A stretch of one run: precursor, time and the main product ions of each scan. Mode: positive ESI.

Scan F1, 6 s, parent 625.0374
393.9688 / 4
413.9742 / 4
455.9863 / 4
475.9918 / 4
477.9901 / 7
540.0052 / 17
541.0074 / 5
558.0148 / 7
622.0284 / 100
623.0316 / 35

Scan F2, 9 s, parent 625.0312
331.9534 / 3
393.9678 / 4
413.9757 / 4
455.9843 / 3
475.9929 / 4
477.9889 / 7
540.0054 / 15
541.0069 / 5
558.0153 / 6
622.0285 / 100
623.0305 / 35

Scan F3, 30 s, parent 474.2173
86.0967 / 34
132.1017 / 100
133.0590 / 5
133.1052 / 16
136.0758 / 4
165.0543 / 3
175.1203 / 3
240.1069 / 9
258.1247 / 6
274.0958 / 3
284.0978 / 4
286.0730 / 3
304.0826 / 3
310.0820 / 3
346.0948 / 4

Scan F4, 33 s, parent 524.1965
119.0490 / 6
123.0446 / 21
136.0755 / 70
137.0778 / 9
147.0436 / 10
165.0543 / 100
166.0562 / 10
182.0809 / 86
183.0835 / 10

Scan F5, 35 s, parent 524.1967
119.0492 / 10
120.0548 / 3
123.0442 / 12
136.0750 / 68
137.0785 / 9
147.0428 / 15
165.0544 / 100
166.0578 / 16
182.0804 / 83
183.0831 / 13
307.0810 / 4

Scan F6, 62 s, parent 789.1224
151.0746 / 86
152.0555 / 12
152.0784 / 12
153.0899 / 3
168.1016 / 19
169.1003 / 4
540.0043 / 7
621.6592 / 3
621.8525 / 3
622.0278 / 100
623.0314 / 11
624.0416 / 4

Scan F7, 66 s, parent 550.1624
120.0811 / 28
149.0017 / 9
176.0140 / 35
177.0155 / 9
178.0277 / 9
192.0089 / 15
220.0027 / 29
222.0168 / 32
223.0279 / 10
238.0154 / 42
255.0048 / 13
264.0528 / 9
294.0290 / 13
323.0795 / 13
339.0777 / 52
340.0817 / 14
367.0708 / 27
369.0769 / 10
383.3200 / 9
385.0825 / 100
386.0872 / 18
387.0834 / 10

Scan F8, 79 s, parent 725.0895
86.0617 / 6
87.0454 / 14
104.0714 / 32
106.0729 / 8
249.8876 / 4
258.0371 / 5
297.2495 / 5
309.0227 / 6
350.1201 / 4
351.9977 / 5
362.9180 / 6
371.9507 / 5
406.1369 / 4
416.9671 / 5
427.9686 / 6
429.8834 / 4
435.0977 / 5
492.3470 / 5
540.0145 / 8
558.0452 / 6
622.0291 / 100
623.0450 / 13

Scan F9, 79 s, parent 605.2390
189.0836 / 14
203.1412 / 11
212.0648 / 11
217.0838 / 26
218.0783 / 15
227.1057 / 14
231.0431 / 11
245.1117 / 100
246.1148 / 19
247.1169 / 13
258.0851 / 9
259.0885 / 10
272.9746 / 9
274.1033 / 26
276.9939 / 10
280.0900 / 9
328.0234 / 13
332.1451 / 14
343.1287 / 11
391.8907 / 10
399.1190 / 12
403.1411 / 10

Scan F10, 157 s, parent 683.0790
477.9813 / 3
540.0038 / 10
622.0276 / 100
623.0339 / 14
624.0319 / 3

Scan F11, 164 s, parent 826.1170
188.0701 / 39
189.0730 / 5
205.0962 / 19
622.0279 / 100
623.0300 / 12

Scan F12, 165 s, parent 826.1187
188.0704 / 39
189.0732 / 5
205.0965 / 16
622.0283 / 100
623.0304 / 13

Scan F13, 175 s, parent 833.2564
137.1145 / 7
147.0603 / 6
159.1175 / 6
163.0543 / 7
175.0846 / 7
188.0719 / 45
189.0743 / 11
205.0964 / 100
206.1057 / 25
207.1007 / 12
208.0993 / 8
217.0128 / 8
226.9720 / 6
404.0439 / 9
418.0803 / 6
447.1494 / 6
493.4550 / 10
602.0262 / 6
624.0460 / 7
637.0773 / 6
746.4092 / 6
829.0457 / 7

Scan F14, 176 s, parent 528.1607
142.0664 / 8
146.0573 / 28
159.0899 / 22
160.0897 / 6
177.0157 / 7
185.0437 / 7
188.0706 / 100
189.0721 / 43
205.0946 / 41
206.1017 / 8
222.9669 / 6
224.0429 / 6
243.0454 / 7
268.9913 / 8
279.0685 / 7
280.9325 / 6
283.9332 / 8
355.1007 / 7
368.0343 / 7
375.9996 / 8
432.1001 / 8
463.1068 / 8

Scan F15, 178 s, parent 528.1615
118.0687 / 6
131.0732 / 12
142.0616 / 7
146.0601 / 18
147.0612 / 14
159.0886 / 9
161.1531 / 6
187.0506 / 6
188.0703 / 100
188.1181 / 7
189.0761 / 19
190.0730 / 9
205.0978 / 39
206.0977 / 14
224.0370 / 6
249.0554 / 6
260.0577 / 6
278.0770 / 6
299.1792 / 6
324.0168 / 7
325.1918 / 6
345.0933 / 7

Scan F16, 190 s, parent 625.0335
393.9697 / 5
413.9767 / 4
455.9886 / 3
475.9941 / 5
477.9881 / 8
540.0036 / 14
541.0065 / 5
558.0134 / 4
622.0283 / 100
623.0319 / 39

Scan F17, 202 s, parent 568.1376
130.0491 / 25
131.0438 / 17
136.0400 / 39
140.0216 / 13
149.0344 / 17
168.0108 / 12
169.0418 / 15
170.0258 / 21
177.0317 / 60
178.0342 / 22
185.0363 / 16
200.0331 / 14
211.0718 / 14
231.0421 / 100
232.0441 / 18
235.0182 / 23
243.0427 / 23
244.0446 / 14
245.0611 / 27
288.0766 / 13
421.0854 / 34
422.0920 / 14

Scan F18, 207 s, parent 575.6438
130.0506 / 36
142.0336 / 17
177.0329 / 69
179.0263 / 14
181.0602 / 17
199.0717 / 34
200.0827 / 14
215.0493 / 23
231.0424 / 100
232.0449 / 20
233.0556 / 32
233.7407 / 15
235.0207 / 17
257.0726 / 21
265.0287 / 36
288.0596 / 16
289.0323 / 14
298.0474 / 16
334.0479 / 16
355.0667 / 31
409.0836 / 22
538.1214 / 16

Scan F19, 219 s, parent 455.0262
95.0721 / 14
107.0540 / 14
127.0436 / 16
129.0985 / 16
135.0450 / 28
137.1214 / 14
145.0258 / 15
147.0456 / 17
163.0377 / 100
164.0401 / 20
177.0342 / 13
179.0292 / 14
213.1200 / 14
218.1183 / 19
234.9675 / 23
248.9467 / 33
276.1439 / 19
302.9990 / 13
330.9925 / 17
363.0100 / 16
438.2402 / 13
440.2054 / 13

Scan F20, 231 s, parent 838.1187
144.0800 / 19
217.0965 / 32
218.1004 / 6
622.0278 / 100
623.0305 / 19

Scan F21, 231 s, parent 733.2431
84.0434 / 14
129.1022 / 12
144.0809 / 100
145.0838 / 14
162.0630 / 16
171.0906 / 11
199.1174 / 11
199.1622 / 11
211.0121 / 11
215.0635 / 12
217.0970 / 91
218.0999 / 24
258.1521 / 11
283.0568 / 15
289.0716 / 17
289.1331 / 11
299.0643 / 12
368.7060 / 12
518.2866 / 14
622.0164 / 12
717.4219 / 11
730.3760 / 12

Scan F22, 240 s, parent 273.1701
84.0847 / 8
90.0607 / 4
95.0536 / 6
112.1146 / 14
115.0599 / 5
117.0578 / 5
123.0444 / 100
124.0467 / 14
126.1260 / 5
129.1004 / 7
129.1375 / 7
137.0625 / 8
139.0399 / 5
163.0519 / 6
165.0538 / 16
180.0501 / 7
222.1106 / 7
223.1154 / 7
226.0621 / 11
227.0681 / 6
236.1268 / 12
244.0713 / 5

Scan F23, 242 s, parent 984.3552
125.0594 / 14
142.0860 / 39
160.0966 / 68
161.1014 / 13
177.0551 / 100
178.0558 / 11
271.0604 / 13
273.0715 / 6
291.0895 / 9
292.0928 / 9
321.0976 / 6
322.1476 / 35
323.1521 / 14
325.0628 / 7
339.1061 / 34
340.1157 / 9
428.0594 / 6
448.1842 / 10
449.2673 / 6
453.1487 / 6
501.1625 / 13
984.3629 / 19

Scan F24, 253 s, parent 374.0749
84.0821 / 5
117.0339 / 12
124.9892 / 4
129.1007 / 10
130.1081 / 3
133.1002 / 3
135.0434 / 16
143.0030 / 7
145.0273 / 26
163.0385 / 100
164.0431 / 7
165.0478 / 3
200.9840 / 4
215.0516 / 4
218.9944 / 8
231.0199 / 6
237.0054 / 7
260.1985 / 4

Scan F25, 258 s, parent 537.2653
141.0635 / 26
143.1186 / 33
147.0423 / 19
169.0566 / 25
171.1110 / 31
179.0346 / 19
182.0816 / 30
186.0869 / 70
210.9659 / 23
245.1619 / 28
247.1117 / 24
248.9790 / 30
292.1299 / 23
293.1145 / 35
294.1187 / 19
323.0154 / 27
329.0060 / 31
333.1074 / 19
350.1324 / 22
353.0299 / 34
355.0128 / 100
356.0138 / 27

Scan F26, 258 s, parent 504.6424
83.0511 / 7
84.0507 / 8
86.1030 / 8
120.0837 / 13
121.0916 / 8
137.0959 / 9
139.0397 / 10
147.0432 / 26
154.1310 / 7
189.0546 / 7
192.1152 / 7
214.1052 / 7
227.1128 / 8
271.0598 / 100
272.0618 / 17
273.0518 / 7
293.0956 / 8
307.0544 / 10
317.0256 / 7
327.0841 / 8
372.2000 / 10
433.1051 / 9

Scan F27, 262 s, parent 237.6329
81.0359 / 6
81.0699 / 6
84.0817 / 5
91.0559 / 9
107.0871 / 5
114.0951 / 5
114.9718 / 5
122.8896 / 5
123.0442 / 100
124.0461 / 13
124.9881 / 7
129.1004 / 5
132.0677 / 5
135.0480 / 5
137.0567 / 5
139.0656 / 4
145.0325 / 4
165.0527 / 5
171.1736 / 7
213.0106 / 6
221.0148 / 5
222.1099 / 15

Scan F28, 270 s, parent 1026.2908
121.0283 / 81
122.0327 / 15
139.0405 / 20
147.0437 / 100
148.0467 / 19
189.0532 / 12
231.1039 / 12
249.0808 / 18
258.0401 / 87
259.0479 / 12
265.0703 / 22
271.0596 / 45
275.0890 / 21
283.0815 / 32
289.0717 / 21
293.1010 / 90
294.1067 / 21
413.1221 / 55
414.1239 / 29
420.0925 / 30
421.0990 / 18
579.1706 / 14

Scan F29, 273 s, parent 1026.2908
121.0285 / 81
122.0311 / 10
139.0393 / 11
147.0439 / 100
148.0477 / 12
169.0473 / 14
189.0542 / 10
213.0914 / 11
214.0520 / 11
232.0627 / 11
257.0814 / 17
258.0421 / 36
265.0695 / 12
271.0607 / 12
283.0800 / 22
284.0797 / 13
289.0728 / 22
293.1013 / 85
294.1054 / 15
413.1211 / 45
414.1227 / 21
420.0951 / 12

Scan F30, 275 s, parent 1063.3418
121.0291 / 14
129.0980 / 7
147.0423 / 14
148.0433 / 9
179.0292 / 7
257.0762 / 9
271.0615 / 8
275.0892 / 7
283.0612 / 67
284.0610 / 11
289.0647 / 9
293.1020 / 20
294.1078 / 10
301.0689 / 100
302.0737 / 20
445.1140 / 11
575.1519 / 9
737.2084 / 27
738.2065 / 16
899.2595 / 26
900.2640 / 13
901.2709 / 10

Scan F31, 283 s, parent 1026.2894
121.0275 / 45
147.0433 / 100
148.0468 / 16
169.0502 / 18
177.0556 / 19
213.0908 / 14
231.1028 / 11
243.0605 / 10
249.0756 / 15
257.0824 / 11
258.0433 / 21
271.0588 / 12
275.0931 / 31
283.0833 / 12
289.0656 / 12
293.1023 / 99
294.1016 / 15
323.1072 / 14
413.1201 / 37
414.1225 / 12
525.1539 / 16
526.1572 / 10

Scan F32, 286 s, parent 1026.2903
121.0283 / 74
147.0432 / 100
148.0465 / 10
169.0470 / 9
213.0878 / 7
214.0515 / 9
249.0758 / 7
257.0812 / 12
258.0410 / 54
259.0458 / 10
271.0576 / 12
275.0899 / 26
283.0795 / 18
284.0783 / 8
289.0682 / 20
293.1007 / 94
294.1007 / 11
392.0732 / 13
413.1239 / 38
414.1253 / 13
420.0954 / 20
433.1097 / 9

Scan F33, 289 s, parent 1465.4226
271.0576 / 35
287.0554 / 36
288.0540 / 15
293.1019 / 12
541.1122 / 90
542.1186 / 26
703.1643 / 86
704.1672 / 14
705.1799 / 12
849.2239 / 19
865.2234 / 20
995.2678 / 20
1011.2784 / 31
1012.2795 / 36
1013.2798 / 13
1157.3096 / 21
1173.3314 / 40
1174.3358 / 19
1175.3267 / 12
1303.3802 / 12
1304.3794 / 17
1465.4227 / 100

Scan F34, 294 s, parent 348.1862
82.0683 / 4
84.0865 / 4
85.0325 / 4
86.0961 / 4
100.0775 / 6
112.1111 / 7
119.0523 / 4
123.0437 / 100
124.0480 / 12
129.1013 / 4
129.1380 / 4
136.0769 / 6
137.0574 / 5
145.0260 / 4
165.0540 / 15
221.1235 / 4
222.1109 / 49
223.1140 / 8
237.1354 / 4
255.1083 / 5
287.0566 / 4
293.1841 / 11

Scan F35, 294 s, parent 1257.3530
121.0282 / 10
147.0437 / 78
148.0474 / 14
163.0403 / 18
213.0883 / 14
231.1002 / 8
257.0781 / 7
269.0408 / 10
270.0522 / 20
271.0591 / 57
272.0630 / 18
275.0891 / 13
293.1016 / 100
294.1061 / 29
311.0521 / 9
431.0816 / 12
433.1083 / 25
593.1233 / 8
607.1475 / 11
725.2065 / 15
726.2077 / 7
887.2599 / 11

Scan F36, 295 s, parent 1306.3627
147.0435 / 6
177.0531 / 6
271.0593 / 100
272.0625 / 20
287.0495 / 7
287.0949 / 3
323.1155 / 6
433.1136 / 36
434.1150 / 12
435.1202 / 3
725.2059 / 55
726.2093 / 19
727.2147 / 6
755.2286 / 4
887.2589 / 85
888.2614 / 44
889.2696 / 12

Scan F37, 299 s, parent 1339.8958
271.0599 / 100
272.0630 / 15
433.1115 / 30
434.1152 / 7
725.2075 / 37
726.2095 / 17
727.2135 / 5
887.2604 / 56
888.2624 / 28
889.2650 / 9

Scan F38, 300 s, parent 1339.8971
271.0600 / 100
272.0635 / 17
433.1129 / 29
434.1150 / 6
725.2068 / 34
726.2091 / 15
727.2137 / 4
887.2599 / 49
888.2634 / 21
889.2661 / 7

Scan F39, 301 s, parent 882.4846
271.0599 / 100
433.1125 / 12
725.2074 / 14
882.4839 / 5

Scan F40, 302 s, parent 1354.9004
271.0596 / 100
272.0623 / 16
301.0705 / 12
302.0796 / 4
433.1126 / 30
434.1137 / 11
435.1167 / 3
725.2065 / 36
726.2110 / 23
727.2196 / 3
755.2182 / 14
756.2194 / 5
887.2563 / 44
888.2646 / 21
889.2612 / 11
917.2725 / 19
918.2750 / 10
919.2752 / 5

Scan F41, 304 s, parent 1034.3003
118.0883 / 3
129.1004 / 3
147.0454 / 9
177.0519 / 4
271.0586 / 100
271.9476 / 3
272.0641 / 19
273.0654 / 4
293.0986 / 10
433.1139 / 32
434.1161 / 5
579.1655 / 4
725.2076 / 31
726.2123 / 23
727.2188 / 6
755.2135 / 4
873.2341 / 3
887.2592 / 46
888.2654 / 18
889.2693 / 14
909.2599 / 5
1034.3068 / 6

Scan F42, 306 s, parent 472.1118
119.0503 / 30
121.0288 / 18
147.0431 / 100
167.0009 / 19
201.0068 / 16
221.0124 / 18
235.0249 / 15
236.0302 / 18
245.0368 / 18
254.0426 / 25
271.0572 / 22
277.0374 / 16
301.0678 / 19
303.0591 / 23
309.0058 / 16
327.0165 / 63
328.0229 / 23
331.0441 / 18
345.0284 / 57
346.0373 / 16
349.0590 / 24
363.0363 / 45

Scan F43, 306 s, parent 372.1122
83.0566 / 10
91.0578 / 11
97.0286 / 13
119.0502 / 26
119.0824 / 11
120.0550 / 10
120.0866 / 11
121.0287 / 77
127.0437 / 12
129.0687 / 9
139.0375 / 24
147.0425 / 100
148.0482 / 13
171.0903 / 13
177.0579 / 9
187.0358 / 14
202.0687 / 10
229.1161 / 12
244.1007 / 9
271.0587 / 16
313.0577 / 11
322.1828 / 12

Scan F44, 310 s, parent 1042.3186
147.0426 / 66
271.0579 / 11
293.0991 / 50
294.1034 / 21
295.0997 / 9
377.0912 / 10
378.0968 / 20
379.0997 / 9
408.1055 / 63
409.0997 / 13
426.1155 / 58
427.1166 / 15
570.1592 / 100
571.1637 / 47
588.1696 / 26
589.1694 / 19
750.2217 / 19
751.2266 / 11
862.2657 / 10
1039.2671 / 26
1040.2673 / 17
1042.3169 / 54

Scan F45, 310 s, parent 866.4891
227.1020 / 1
259.0895 / 1
268.1615 / 1
468.2510 / 1
866.4879 / 100

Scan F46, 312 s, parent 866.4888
169.1373 / 1
171.1137 / 1
197.1289 / 2
199.1057 / 1
201.0871 / 2
215.1386 / 2
231.0903 / 1
240.1309 / 2
268.1654 / 2
298.1473 / 2
308.1643 / 2
311.1736 / 2
326.1732 / 1
450.2361 / 2
499.2582 / 2
526.2551 / 2
569.2443 / 2
636.2960 / 2
636.8152 / 1
730.3583 / 1
802.1932 / 2
866.4877 / 100

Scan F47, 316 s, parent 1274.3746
121.0324 / 18
146.0662 / 18
147.0441 / 50
147.0748 / 18
269.0480 / 18
270.0438 / 27
271.0557 / 44
272.0686 / 28
275.0958 / 22
293.1004 / 100
295.1053 / 20
310.0968 / 18
323.1157 / 23
433.1088 / 30
449.0941 / 22
607.1292 / 21
725.2073 / 37
727.2115 / 20
840.2764 / 21
887.2479 / 26
888.2698 / 20
1123.5906 / 19

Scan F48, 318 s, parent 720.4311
271.0592 / 26
272.0591 / 1
294.1152 / 1
433.1006 / 1
720.4307 / 100

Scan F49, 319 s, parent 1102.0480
147.0443 / 65
187.1067 / 19
201.0903 / 18
268.1690 / 25
271.0576 / 67
288.1974 / 25
293.1042 / 38
299.2058 / 32
334.7318 / 19
371.1548 / 37
383.0729 / 20
387.2702 / 19
432.7841 / 100
433.2883 / 32
470.2316 / 40
597.4033 / 49
668.4485 / 23
864.5623 / 76
865.5647 / 48
978.4966 / 22
992.6249 / 27
1069.2996 / 20

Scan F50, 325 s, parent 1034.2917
147.0430 / 36
271.0576 / 12
272.0606 / 5
293.1021 / 27
334.0649 / 7
402.0959 / 52
403.0993 / 18
415.1069 / 5
418.0897 / 84
419.0919 / 26
420.1010 / 6
564.1534 / 7
580.1431 / 58
580.2620 / 5
581.1461 / 25
742.1953 / 19
743.1967 / 8
872.2354 / 21
873.2320 / 19
1030.5592 / 7
1031.5559 / 11
1034.2910 / 100

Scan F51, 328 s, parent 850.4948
122.0381 / 2
124.0407 / 2
130.0738 / 2
141.0678 / 2
147.0473 / 3
150.1362 / 2
153.0617 / 2
159.0914 / 3
176.0796 / 3
184.0768 / 2
219.0593 / 2
249.0988 / 4
271.0612 / 3
318.1953 / 2
320.1370 / 2
363.1894 / 2
435.1644 / 5
796.1006 / 2
830.7820 / 2
839.1589 / 2
848.8750 / 3
850.4952 / 100

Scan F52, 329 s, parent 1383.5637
110.0718 / 10
131.0665 / 10
147.0435 / 13
221.1052 / 25
249.0968 / 50
292.1349 / 13
320.1312 / 24
321.1380 / 16
435.1603 / 70
436.1667 / 17
437.1675 / 10
645.3029 / 11
1239.4990 / 11
1325.2164 / 12
1358.8661 / 16
1359.8973 / 11
1377.3451 / 13
1377.5624 / 16
1377.8959 / 15
1377.9745 / 12
1378.6420 / 10
1383.5651 / 100

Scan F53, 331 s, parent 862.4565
110.0734 / 4
112.0527 / 4
117.0534 / 5
120.0832 / 4
129.0497 / 3
139.0422 / 3
178.0624 / 3
201.1258 / 3
227.0920 / 3
249.1027 / 3
271.0621 / 4
402.1998 / 4
412.2548 / 4
418.3409 / 3
429.1049 / 3
557.3676 / 5
655.2068 / 4
704.5235 / 4
750.1354 / 3
838.1511 / 4
840.4264 / 3
862.4572 / 100

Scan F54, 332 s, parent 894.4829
129.0943 / 12
136.1115 / 16
147.0387 / 20
147.0789 / 11
155.0882 / 12
159.0863 / 17
185.1980 / 17
213.1767 / 23
233.0574 / 11
293.0988 / 20
337.0298 / 16
389.1012 / 14
412.3233 / 12
471.0913 / 17
471.1216 / 13
541.1254 / 15
769.3961 / 11
844.3215 / 12
876.4730 / 26
877.5088 / 17
878.4845 / 13
894.4877 / 100

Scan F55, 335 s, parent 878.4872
876.4717 / 100
878.4822 / 37

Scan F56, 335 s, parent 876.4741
130.0645 / 1
212.1547 / 1
220.9231 / 2
243.1427 / 1
251.0521 / 1
301.2084 / 1
316.1272 / 1
318.0746 / 2
324.2139 / 1
351.2559 / 1
375.1521 / 2
413.2524 / 2
503.8849 / 1
506.1862 / 1
561.2157 / 1
615.9122 / 1
658.6467 / 1
725.3795 / 2
839.5675 / 2
872.5082 / 2
873.5173 / 1
876.4722 / 100

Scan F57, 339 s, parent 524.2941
85.0293 / 9
97.0307 / 5
127.0400 / 4
129.0542 / 6
145.0481 / 3
396.3226 / 5
398.3398 / 100
399.3434 / 32
400.3466 / 6

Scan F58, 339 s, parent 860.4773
88.0417 / 9
129.1012 / 8
198.1310 / 7
222.1122 / 43
223.1159 / 12
245.1267 / 8
271.0595 / 9
293.1864 / 25
294.1871 / 10
402.1062 / 9
514.2861 / 17
535.2992 / 9
677.3503 / 85
678.3514 / 59
679.3568 / 20
680.3589 / 8
694.9977 / 10
695.3640 / 100
696.3647 / 41
697.3608 / 10
813.3539 / 8
860.4736 / 68

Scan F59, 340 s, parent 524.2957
85.0302 / 5
127.0398 / 4
129.0547 / 4
145.0482 / 4
398.3405 / 100
399.3444 / 27
400.3476 / 4

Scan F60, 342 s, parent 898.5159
107.0501 / 1
109.1006 / 1
111.0478 / 1
119.0491 / 1
129.0536 / 1
145.0501 / 1
147.0440 / 10
169.0465 / 1
213.1600 / 1
231.1057 / 1
253.1918 / 1
271.2036 / 1
275.0864 / 1
283.2605 / 1
287.0533 / 16
293.1000 / 8
313.2316 / 1
397.3111 / 1
455.1457 / 1
575.3837 / 1
896.4388 / 1
898.5145 / 100

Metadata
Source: Solanum tuberosum
MS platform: maXis Impact
Flesh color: Red
Strain: All Red
Material: potato tuber
Treatment: raw (unprocessed)
Method: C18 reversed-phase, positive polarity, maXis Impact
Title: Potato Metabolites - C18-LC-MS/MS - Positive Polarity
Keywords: Potato metabolites
